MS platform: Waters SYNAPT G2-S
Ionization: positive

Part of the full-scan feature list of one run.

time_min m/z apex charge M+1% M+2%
2.21 1022.270 4.0e2 - - -
2.21 1129.250 4.0e2 - - -
2.21 99.043 3.8e2 - - -
2.22 238.116 5.8e2 - - -
2.22 240.263 4.6e2 - - -
2.22 688.166 5.5e2 - - -
2.23 762.184 7.9e2 - - -
2.23 236.989 6.0e2 - - -
2.23 1128.269 5.3e2 - - -
2.23 909.226 4.0e2 - - -
2.24 799.212 8.0e2 - - -
2.24 909.216 8.6e2 - - -
2.24 947.254 5.0e2 - - -
2.24 1169.283 3.8e2 - - -
2.24 262.053 3.7e2 - - -
2.24 218.170 3.7e2 - - -
2.25 688.173 4.6e2 - - -
2.25 1056.230 4.0e2 - - -
2.25 336.088 7.3e2 - - -
2.25 93.001 3.8e2 - - -
2.26 486.488 5.2e2 - - -
2.26 983.218 4.0e2 1 82 -
2.26 134.025 3.7e2 - - -
2.27 799.212 7.8e2 - - -
2.28 1055.253 6.9e2 - - -
2.28 152.115 4.6e2 - - -
2.28 688.163 4.1e2 1 60 -
2.28 442.160 3.8e2 - - -
2.28 308.984 3.7e2 - - -
2.31 265.042 8.0e2 - - -
2.31 93.000 5.8e2 - - -
2.34 550.608 4.6e2 - - -
2.35 427.062 5.6e2 - - -
2.35 801.209 5.2e2 1 58 -
2.35 297.138 4.2e2 - - -
2.35 799.203 6.4e2 - - -
2.35 411.094 3.9e2 - - -
2.36 202.175 8.6e2 - - -
2.36 1024.247 4.3e2 - - -
2.36 983.231 6.7e2 - - -
2.36 951.236 4.1e2 - - -
2.36 252.031 3.9e2 - - -
2.36 115.019 6.7e2 - - -
2.36 983.237 5.5e2 - - -
2.37 907.206 7.0e2 - - -
2.37 161.041 6.7e2 - - -
2.37 237.056 5.1e2 - - -
2.37 688.166 4.6e2 - - -
2.37 1097.277 4.4e2 - - -
2.41 538.142 6.4e2 - - -
2.41 263.095 5.5e2 - - -
2.41 258.271 7.0e2 - - -
2.41 550.603 4.8e2 - - -
2.41 447.113 4.6e2 1 26 -
2.41 463.091 4.1e2 - - -
2.41 263.099 6.1e2 - - -
2.41 176.124 5.1e2 - - -
2.41 1095.272 4.0e2 - - -
2.42 836.198 5.7e2 - - -
2.42 876.229 5.0e2 - - -
2.42 801.210 4.6e2 - - -
2.42 102.091 3.6e2 - - -
2.42 515.517 6.4e2 - - -
2.46 240.223 3.8e2 - - -
2.49 291.216 6.3e2 - - -
2.49 251.116 4.4e2 - - -
2.52 364.789 5.9e2 - - -
2.52 289.788 4.2e2 - - -
2.54 407.830 6.4e2 - - -
2.54 343.271 4.2e2 - - -
2.54 364.794 4.1e2 - - -
2.54 289.284 6.3e2 - - -
2.57 115.019 8.0e2 - - -
2.57 947.250 6.6e2 - - -
2.57 310.804 3.9e2 - - -
2.57 60.082 6.7e2 - - -
2.57 1095.269 5.4e2 - - -
2.57 104.999 4.6e2 - - -
2.58 237.052 3.9e2 - - -
2.58 981.245 4.8e2 - - -
2.58 1056.232 3.6e2 - - -
2.59 1021.244 5.3e2 - - -
2.59 86.031 4.9e2 - - -
2.59 133.029 4.9e2 - - -
2.62 99.080 6.5e2 - - -
2.66 949.227 3.7e2 - - -
2.66 612.147 3.9e2 - - -
2.68 760.176 6.3e2 - - -
2.68 611.163 6.0e2 - - -
2.68 1098.275 6.4e2 - - -
2.68 984.230 4.1e2 - - -
2.71 361.083 4.3e2 - - -
2.72 873.221 7.0e2 1 82 -
2.72 1025.249 3.7e2 - - -
2.73 1169.280 5.5e2 - - -
2.73 983.215 4.4e2 - - -
2.73 334.324 6.1e2 - - -
2.73 486.488 4.6e2 - - -
2.73 910.218 3.6e2 - - -
2.74 1058.243 5.3e2 1 65 -
2.74 459.455 4.0e2 - - -
2.74 834.189 6.2e2 - - -
2.74 1172.295 5.3e2 - - -
2.74 1024.256 5.4e2 - - -
2.74 373.300 5.1e2 - - -
2.74 152.115 4.2e2 - - -
2.76 688.170 4.3e2 - - -
2.76 836.197 4.0e2 - - -
2.76 1172.285 6.6e2 - - -
2.78 1057.257 7.0e2 1 76 -
2.78 950.240 7.0e2 - - -
2.78 1132.261 5.1e2 - - -
2.78 1171.284 8.3e2 - - -
2.78 1173.283 3.8e2 - - -
2.78 1023.265 7.3e2 - - -
2.78 948.232 5.8e2 - - -
2.79 1130.271 7.4e2 - - -
2.81 950.229 4.4e2 - - -
2.86 1169.288 7.3e2 - - -
2.89 947.252 5.3e2 - - -
2.90 1170.285 8.3e2 1 59 -
2.91 1057.241 8.2e2 1 55 -
2.91 265.041 5.0e2 - - -
2.91 1098.261 4.4e2 - - -
2.92 237.052 5.9e2 - - -
2.92 762.177 4.7e2 1 53 -
2.92 336.088 8.3e2 - - -
2.92 284.322 7.8e2 - - -
2.93 373.302 4.4e2 - - -
2.93 212.088 4.0e2 - - -
2.94 950.246 5.1e2 - - -
2.94 317.244 4.0e2 - - -
2.94 119.014 5.7e2 - - -
2.94 538.142 5.1e2 - - -
2.94 910.213 4.2e2 - - -
2.96 983.236 7.7e2 - - -
2.96 1132.254 4.6e2 - - -
2.96 836.200 4.3e2 - - -
2.96 336.093 4.1e2 - - -
2.96 909.227 4.0e2 - - -
2.97 876.222 5.7e2 - - -
2.97 308.981 4.2e2 - - -
2.98 447.116 4.3e2 - - -
3.01 761.195 5.5e2 - - -
3.01 801.213 4.9e2 - - -
3.01 487.484 4.2e2 - - -
3.02 949.231 7.3e2 1 88 -
3.02 876.232 6.5e2 - - -
3.02 107.014 3.8e2 - - -
3.02 324.956 4.1e2 - - -
3.02 1131.273 3.8e2 - - -
3.07 334.327 7.5e2 - - -
3.09 951.232 3.7e2 - - -
3.10 875.238 4.5e2 - - -
3.10 538.136 4.0e2 - - -
3.12 613.161 4.1e2 - - -
3.12 1021.262 8.4e2 - - -
3.15 240.260 6.4e2 - - -
3.15 1058.249 4.3e2 - - -
3.15 382.908 4.0e2 - - -
3.15 710.176 3.8e2 - - -
3.16 230.099 6.0e2 - - -
3.16 835.211 5.6e2 - - -
3.18 1022.265 7.8e2 - - -
3.18 1169.290 6.9e2 - - -
3.18 950.228 4.3e2 - - -
3.19 237.053 5.8e2 - - -
3.19 550.606 4.4e2 - - -
3.19 242.276 4.0e2 - - -
3.19 1096.272 7.6e2 - - -
3.19 873.211 4.0e2 - - -
3.19 1171.292 5.0e2 - - -
3.21 263.097 5.0e2 - - -
3.21 258.271 4.4e2 - - -
3.22 538.146 4.7e2 - - -
3.22 427.062 4.4e2 - - -
3.22 688.168 6.7e2 - - -
3.22 1024.256 6.3e2 - - -
3.22 801.206 4.3e2 - - -
3.24 1025.258 4.5e2 - - -
3.29 1057.252 6.7e2 - - -
3.31 1099.269 4.3e2 - - -
3.32 874.236 6.5e2 - - -
3.33 442.159 4.3e2 - - -
3.36 1095.277 6.4e2 1 50 -
3.36 761.172 5.6e2 - - -
3.36 260.245 3.9e2 - - -
3.36 113.004 5.4e2 - - -
3.38 463.087 7.6e2 - - -
3.38 613.155 6.8e2 - - -
3.38 1131.252 4.8e2 1 72 -
3.38 459.455 6.0e2 - - -
3.38 1172.284 5.2e2 - - -
3.38 163.038 3.7e2 - - -
3.39 129.035 6.5e2 - - -
3.39 411.097 3.7e2 - - -
3.40 1128.261 7.8e2 - - -
3.40 1169.284 4.6e2 - - -
3.43 221.076 4.3e2 - - -
3.43 950.229 4.3e2 - - -
3.43 515.519 4.0e2 - - -
3.44 538.133 4.2e2 - - -
3.44 107.015 4.2e2 - - -
3.44 252.029 7.8e2 - - -
3.45 99.079 7.2e2 - - -
3.45 1171.284 4.7e2 - - -
3.45 212.088 3.9e2 - - -
3.45 1097.278 7.0e2 1 88 -
3.45 515.515 6.9e2 - - -
3.45 237.049 4.9e2 - - -
3.45 313.028 3.6e2 - - -
3.46 308.980 5.7e2 - - -
3.46 447.114 5.7e2 - - -
3.46 290.213 4.6e2 - - -
3.46 427.069 4.2e2 - - -
3.46 1172.274 4.2e2 - - -
3.46 836.199 7.5e2 - - -
3.46 1095.267 7.2e2 - - -
3.46 800.210 5.8e2 - - -
3.46 362.356 3.9e2 - - -
3.48 236.988 7.1e2 - - -
3.48 688.168 6.5e2 - - -
3.48 104.999 4.7e2 - - -
3.49 908.228 5.3e2 - - -
3.49 982.244 3.8e2 - - -
3.52 112.894 4.8e2 - - -
3.52 423.223 4.6e2 - - -
3.56 386.311 6.2e2 - - -
3.58 411.094 4.0e2 - - -
3.58 262.053 3.8e2 - - -
3.62 237.015 4.5e2 - - -
3.62 329.000 3.7e2 - - -
3.62 242.276 3.9e2 - - -
3.63 92.999 6.0e2 - - -
3.65 237.049 4.1e2 - - -
3.67 284.323 7.4e2 - - -
3.67 290.212 3.7e2 - - -
3.67 349.100 5.0e2 - - -
3.67 308.983 4.5e2 - - -
3.68 984.230 5.7e2 - - -
3.68 911.207 4.7e2 - - -
3.68 250.071 4.2e2 - - -
3.68 550.606 4.0e2 - - -
3.68 281.042 3.9e2 - - -
3.68 1131.262 7.2e2 - - -
3.68 1129.244 4.9e2 - - -
3.69 1057.249 8.2e2 - - -
3.69 762.181 7.1e2 - - -
3.69 538.140 6.2e2 - - -
3.69 613.150 5.8e2 - - -
3.69 1058.239 5.6e2 - - -
3.69 230.099 5.2e2 - - -
3.71 261.051 7.7e2 - - -
3.71 910.213 6.1e2 - - -
3.79 983.219 4.6e2 - - -
3.80 710.174 4.4e2 - - -
3.80 1128.276 3.7e2 - - -
3.84 263.097 5.6e2 - - -
3.84 538.147 3.7e2 - - -
3.85 1129.267 7.9e2 - - -
3.85 362.357 3.8e2 - - -
3.86 761.197 4.5e2 - - -
3.87 258.170 4.8e2 - - -
3.87 240.263 4.8e2 - - -
3.88 236.990 5.0e2 - - -
3.90 910.208 4.6e2 - - -
3.91 336.087 6.8e2 - - -
3.91 1131.264 6.0e2 1 60 -
3.91 835.191 5.5e2 - - -
3.91 214.247 7.2e2 - - -
3.91 762.182 7.1e2 - - -
3.91 155.140 3.7e2 - - -
3.91 319.246 3.7e2 - - -
3.92 1057.247 6.9e2 - - -
3.92 1057.240 8.1e2 - - -
3.97 910.216 4.8e2 1 54 -
3.99 984.227 5.3e2 - - -
4.00 337.085 3.7e2 - - -
4.01 1097.276 4.0e2 - - -
4.04 537.137 5.3e2 - - -
4.05 152.115 5.4e2 - - -
4.07 1058.247 5.9e2 - - -
4.08 947.234 7.4e2 - - -
4.08 346.167 7.4e2 - - -
4.08 1098.273 3.9e2 - - -
4.08 242.277 5.2e2 - - -
4.08 427.066 4.5e2 - - -
4.09 873.233 7.2e2 - - -
4.09 237.058 4.9e2 - - -
4.09 487.490 4.1e2 - - -
4.12 949.234 7.0e2 - - -
4.12 127.110 7.4e2 - - -
4.12 1096.279 5.0e2 - - -
4.13 1097.267 6.2e2 - - -
4.13 252.032 5.0e2 - - -
4.14 133.029 5.6e2 - - -
4.14 1024.258 5.3e2 - - -
4.14 442.160 3.9e2 - - -
4.15 237.052 7.9e2 - - -
4.15 1097.275 6.8e2 - - -
4.15 950.231 4.3e2 - - -
4.23 983.224 6.6e2 1 55 -
4.23 291.216 3.8e2 - - -
4.24 127.110 4.3e2 - - -
4.25 799.212 8.3e2 1 66 -
4.25 1023.247 7.3e2 1 87 -
4.25 875.215 6.9e2 - - -
4.25 1058.250 4.3e2 - - -
4.25 1099.270 3.6e2 - - -
4.26 240.262 8.0e2 - - -
4.26 762.178 6.7e2 - - -
4.26 1131.254 6.4e2 1 54 -
4.26 1169.283 5.4e2 1 93 108
4.26 400.327 4.7e2 - - -
4.28 217.044 4.3e2 - - -
4.28 910.219 4.9e2 - - -
4.28 355.057 4.4e2 - - -
4.29 537.142 8.4e2 - - -
4.29 1097.281 6.3e2 - - -
4.29 1057.247 7.9e2 - - -
4.29 1132.254 4.3e2 1 53 -
4.30 875.232 7.3e2 - - -
4.30 113.004 5.1e2 - - -
4.30 982.244 4.7e2 - - -
4.30 1128.269 7.2e2 - - -
4.31 983.231 7.5e2 - - -
4.32 1095.270 7.3e2 - - -
4.33 613.148 3.8e2 - - -
4.34 1170.301 4.6e2 - - -
4.34 487.486 4.0e2 - - -
4.34 1098.268 5.3e2 1 65 -
4.35 1171.294 5.9e2 - - -
4.35 710.174 4.4e2 - - -
4.35 152.115 4.9e2 - - -
4.35 411.095 3.8e2 - - -
4.38 141.034 7.3e2 - - -
4.38 983.241 5.4e2 - - -
4.45 163.040 5.1e2 - - -
4.45 688.177 3.7e2 - - -
4.46 161.040 6.4e2 - - -
4.46 949.226 4.4e2 - - -
4.46 836.198 6.8e2 - - -
4.46 1057.259 4.5e2 - - -
4.46 1169.282 4.3e2 1 39 -
4.46 313.027 3.8e2 - - -
4.47 250.071 3.9e2 - - -
4.47 951.238 3.7e2 - - -
4.47 337.083 4.1e2 - - -
4.47 173.059 3.7e2 - - -
4.47 799.211 7.8e2 - - -
4.47 876.225 4.8e2 - - -
4.48 801.207 5.2e2 - - -
4.48 237.058 4.3e2 - - -
4.49 230.098 5.0e2 - - -
4.51 1055.231 6.0e2 - - -
4.51 1128.264 7.6e2 1 111 -
4.51 1095.272 7.4e2 - - -
4.51 161.042 5.5e2 - - -
4.51 242.277 4.2e2 - - -
4.51 984.219 4.1e2 - - -
4.52 260.201 8.6e2 - - -
4.52 948.255 6.3e2 - - -
4.52 447.114 5.9e2 1 27 -
4.52 240.260 5.5e2 - - -
4.52 1024.257 4.8e2 - - -
4.52 400.327 4.3e2 - - -
4.52 372.292 3.7e2 - - -
4.52 144.099 8.3e2 - - -
4.54 1057.256 4.4e2 - - -
4.54 442.161 3.8e2 - - -
4.55 1172.285 4.4e2 - - -
4.57 1055.260 7.0e2 - - -
4.57 86.032 4.2e2 - - -
4.57 337.087 3.8e2 - - -
4.57 237.053 7.6e2 - - -
4.57 910.215 5.7e2 - - -
4.57 263.184 5.5e2 - - -
4.57 1024.246 3.9e2 - - -
4.57 1057.244 8.4e2 - - -
4.57 99.079 7.9e2 - - -
4.57 161.040 6.5e2 - - -
4.58 1097.263 5.9e2 - - -
4.58 250.073 4.8e2 - - -
4.58 260.687 3.9e2 - - -
4.58 1128.249 4.6e2 - - -
4.58 98.975 4.0e2 - - -
4.65 60.082 8.0e2 - - -
4.65 1131.260 6.5e2 - - -
4.66 1095.281 3.8e2 - - -
4.68 908.225 7.7e2 - - -
4.68 459.456 5.6e2 - - -
4.68 442.159 4.3e2 - - -
4.68 336.087 8.5e2 - - -
4.68 258.271 4.2e2 - - -
4.68 538.146 3.8e2 - - -
4.68 1057.245 7.7e2 - - -
4.69 141.034 8.6e2 - - -
4.69 1128.260 7.5e2 - - -
4.69 1172.274 4.1e2 - - -
4.71 762.182 6.1e2 - - -
